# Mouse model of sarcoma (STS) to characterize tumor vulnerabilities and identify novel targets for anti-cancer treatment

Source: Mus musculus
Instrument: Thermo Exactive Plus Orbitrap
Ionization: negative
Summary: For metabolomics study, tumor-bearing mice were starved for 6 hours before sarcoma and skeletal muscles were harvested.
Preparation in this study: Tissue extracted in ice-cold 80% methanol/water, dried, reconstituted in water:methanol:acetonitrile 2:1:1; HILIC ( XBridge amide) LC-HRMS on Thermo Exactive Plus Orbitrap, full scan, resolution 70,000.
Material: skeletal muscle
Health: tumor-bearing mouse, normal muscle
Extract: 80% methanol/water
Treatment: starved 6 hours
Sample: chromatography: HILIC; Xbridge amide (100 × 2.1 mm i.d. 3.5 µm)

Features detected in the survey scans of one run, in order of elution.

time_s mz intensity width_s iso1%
163 136.892 6.9e4 19 -
163 430.273 6.5e4 5 -
163 619.321 6.0e4 7 -
163 202.108 5.6e4 12 -
163 151.040 4.9e4 12 -
163 75.009 4.6e4 9 -
163 595.320 4.4e4 8 -
163 474.275 4.0e4 5 -
163 135.895 3.4e4 7 -
163 467.301 2.3e4 6 -
163 143.071 1.5e4 11 -
163 74.025 1.0e4 6 -
164 73.029 2.9e5 5 -
164 251.202 1.8e5 5 20
164 466.250 5.9e4 5 -
164 298.990 5.1e4 12 -
164 127.076 3.0e4 5 -
164 160.842 2.6e4 5 -
164 468.247 2.5e4 6 -
164 197.808 2.4e4 12 -
164 454.318 2.3e4 5 -
164 188.045 1.9e4 8 -
164 115.921 1.1e4 7 -
165 443.257 3.5e5 9 26
165 407.281 1.9e5 12 27
165 442.249 1.9e5 7 -
165 626.349 1.4e5 7 43
165 406.273 1.4e5 6 -
165 444.247 9.1e4 6 -
165 430.318 4.6e4 5 28
165 408.271 4.4e4 5 -
165 362.284 4.0e4 5 -
165 568.269 3.4e4 5 -
165 229.997 2.7e4 6 -
165 166.984 2.5e4 8 -
165 132.886 2.3e4 5 -
165 249.186 1.2e4 7 -
166 225.186 2.9e5 6 18
166 440.234 1.2e5 5 -
166 524.298 1.0e5 12 -
